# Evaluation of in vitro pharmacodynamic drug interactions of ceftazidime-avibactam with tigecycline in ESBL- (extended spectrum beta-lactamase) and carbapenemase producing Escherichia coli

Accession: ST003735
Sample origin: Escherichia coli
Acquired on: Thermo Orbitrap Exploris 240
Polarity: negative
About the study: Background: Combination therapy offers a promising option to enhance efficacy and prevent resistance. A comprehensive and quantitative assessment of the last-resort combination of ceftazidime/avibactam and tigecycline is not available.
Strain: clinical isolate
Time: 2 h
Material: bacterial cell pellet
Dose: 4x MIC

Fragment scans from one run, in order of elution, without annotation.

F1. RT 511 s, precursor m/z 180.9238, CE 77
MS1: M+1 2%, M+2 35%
[83.025 / 100%; 180.924 / 20%; 112.923 / 12%; 41.015 / 9%; 83.979 / 6%]

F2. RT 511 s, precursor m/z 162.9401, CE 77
[61.988 / 100%; 159.548 / 8%; 74.519 / 7%; 146.049 / 7%; 54.458 / 7%; 91.386 / 7%; 53.534 / 7%]

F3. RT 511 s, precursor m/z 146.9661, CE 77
[61.988 / 100%; 45.994 / 4%]

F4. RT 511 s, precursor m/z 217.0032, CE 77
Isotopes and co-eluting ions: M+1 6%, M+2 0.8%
[59.014 / 100%; 174.993 / 30%; 217.002 / 6%; 116.935 / 4%]

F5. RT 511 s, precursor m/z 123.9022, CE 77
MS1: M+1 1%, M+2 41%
[123.902 / 100%; 86.178 / 2%; 55.854 / 2%; 50.902 / 2%; 57.136 / 2%; 69.057 / 1%]

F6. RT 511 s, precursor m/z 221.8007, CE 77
[123.902 / 100%; 221.801 / 10%; 91.522 / 3%; 90.187 / 3%; 59.667 / 3%; 84.653 / 3%; 83.697 / 3%]

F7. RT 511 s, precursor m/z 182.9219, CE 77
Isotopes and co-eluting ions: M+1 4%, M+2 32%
[83.025 / 100%; 182.920 / 19%; 114.921 / 16%; 49.034 / 8%]

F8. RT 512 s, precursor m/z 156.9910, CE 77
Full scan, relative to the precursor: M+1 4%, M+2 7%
[59.014 / 100%; 112.923 / 2%]

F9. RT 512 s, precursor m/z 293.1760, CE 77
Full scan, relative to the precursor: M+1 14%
[221.154 / 100%; 220.148 / 51%; 236.106 / 44%; 152.881 / 11%]

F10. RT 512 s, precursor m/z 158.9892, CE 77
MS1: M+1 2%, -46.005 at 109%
[59.014 / 100%; 114.920 / 22%; 44.802 / 12%; 52.235 / 12%; 42.861 / 11%; 66.661 / 11%; 45.870 / 10%]

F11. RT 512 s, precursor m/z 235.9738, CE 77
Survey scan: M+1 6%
[59.014 / 100%; 176.962 / 9%; 164.133 / 8%; 60.051 / 8%]

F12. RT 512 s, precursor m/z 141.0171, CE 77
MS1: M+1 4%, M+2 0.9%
[59.014 / 100%]

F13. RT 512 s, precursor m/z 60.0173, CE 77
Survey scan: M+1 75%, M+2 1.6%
[60.017 / 100%]

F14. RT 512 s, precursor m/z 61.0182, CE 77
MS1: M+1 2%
[61.018 / 100%]

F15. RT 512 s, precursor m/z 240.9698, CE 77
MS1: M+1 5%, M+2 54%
[59.014 / 100%; 54.369 / 14%; 87.890 / 13%]

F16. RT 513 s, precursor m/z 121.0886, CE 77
[121.089 / 100%; 103.920 / 11%; 94.851 / 9%; 58.331 / 8%]

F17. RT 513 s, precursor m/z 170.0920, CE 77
[153.066 / 100%; 170.092 / 58%]

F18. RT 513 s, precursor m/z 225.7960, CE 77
[125.900 / 100%; 225.797 / 33%; 123.902 / 28%; 127.898 / 27%; 84.930 / 5%; 197.146 / 5%]

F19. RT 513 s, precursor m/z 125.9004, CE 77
[125.900 / 100%; 90.126 / 3%; 43.624 / 2%; 74.308 / 2%; 60.763 / 2%]

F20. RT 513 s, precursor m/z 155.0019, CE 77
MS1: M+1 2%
[138.970 / 100%]

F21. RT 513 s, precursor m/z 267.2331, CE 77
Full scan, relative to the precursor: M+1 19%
[267.233 / 100%; 81.333 / 17%]

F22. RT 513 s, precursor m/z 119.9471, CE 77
[61.988 / 100%; 88.888 / 8%; 57.999 / 8%; 61.045 / 7%]

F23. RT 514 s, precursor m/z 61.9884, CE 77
[61.988 / 100%; 45.994 / 7%]

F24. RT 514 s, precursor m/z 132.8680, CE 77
[132.868 / 100%]

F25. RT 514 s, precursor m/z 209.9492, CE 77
[179.856 / 100%; 63.415 / 97%; 72.170 / 97%; 99.974 / 95%; 106.397 / 94%; 59.847 / 93%; 48.630 / 87%; 153.811 / 85%]

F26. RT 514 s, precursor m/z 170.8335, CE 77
[170.833 / 100%; 45.697 / 64%; 133.230 / 62%; 41.071 / 61%; 55.453 / 59%; 67.363 / 56%]

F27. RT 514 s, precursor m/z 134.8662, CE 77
[134.866 / 100%; 119.955 / 1%]

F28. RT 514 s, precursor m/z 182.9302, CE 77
[83.025 / 100%; 114.921 / 16%; 59.014 / 13%; 70.058 / 10%]

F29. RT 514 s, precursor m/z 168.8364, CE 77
[160.318 / 100%; 73.529 / 89%; 107.596 / 87%; 43.075 / 86%]

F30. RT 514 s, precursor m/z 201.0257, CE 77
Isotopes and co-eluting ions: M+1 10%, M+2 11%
[59.014 / 100%; 157.036 / 7%; 201.026 / 7%]

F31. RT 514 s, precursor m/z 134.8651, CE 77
[134.866 / 100%; 134.894 / 2%; 134.907 / 1%]

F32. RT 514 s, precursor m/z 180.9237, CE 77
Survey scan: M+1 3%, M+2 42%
[83.025 / 100%; 112.924 / 11%; 180.924 / 11%; 127.293 / 9%; 58.149 / 8%]

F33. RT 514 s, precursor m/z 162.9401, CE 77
[61.988 / 100%; 49.665 / 10%; 54.782 / 9%; 95.373 / 9%; 129.435 / 8%; 86.759 / 8%; 63.089 / 8%; 42.997 / 7%; 40.313 / 7%]

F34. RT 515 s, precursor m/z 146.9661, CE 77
[61.988 / 100%; 45.994 / 3%]

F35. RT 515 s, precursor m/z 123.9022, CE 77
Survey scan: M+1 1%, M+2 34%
[123.902 / 100%; 85.270 / 2%; 86.219 / 2%; 69.664 / 2%]

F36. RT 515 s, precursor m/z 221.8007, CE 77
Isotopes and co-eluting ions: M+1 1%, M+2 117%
[123.902 / 100%; 221.801 / 10%; 59.014 / 4%; 132.601 / 4%; 86.390 / 4%; 97.379 / 4%; 54.853 / 4%; 164.323 / 3%; 85.260 / 3%; 114.321 / 3%; 97.851 / 3%]

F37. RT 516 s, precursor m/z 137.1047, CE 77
[137.105 / 100%; 93.034 / 15%; 114.069 / 12%; 69.102 / 9%; 84.899 / 8%]

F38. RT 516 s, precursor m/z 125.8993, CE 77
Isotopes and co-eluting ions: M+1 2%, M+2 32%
[125.900 / 100%; 95.813 / 3%; 51.402 / 3%; 65.843 / 3%; 57.424 / 2%; 41.267 / 2%; 93.014 / 2%]

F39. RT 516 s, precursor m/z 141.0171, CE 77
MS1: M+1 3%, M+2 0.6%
[59.014 / 100%]

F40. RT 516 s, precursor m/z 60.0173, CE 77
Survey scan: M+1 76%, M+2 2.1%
[60.017 / 100%]
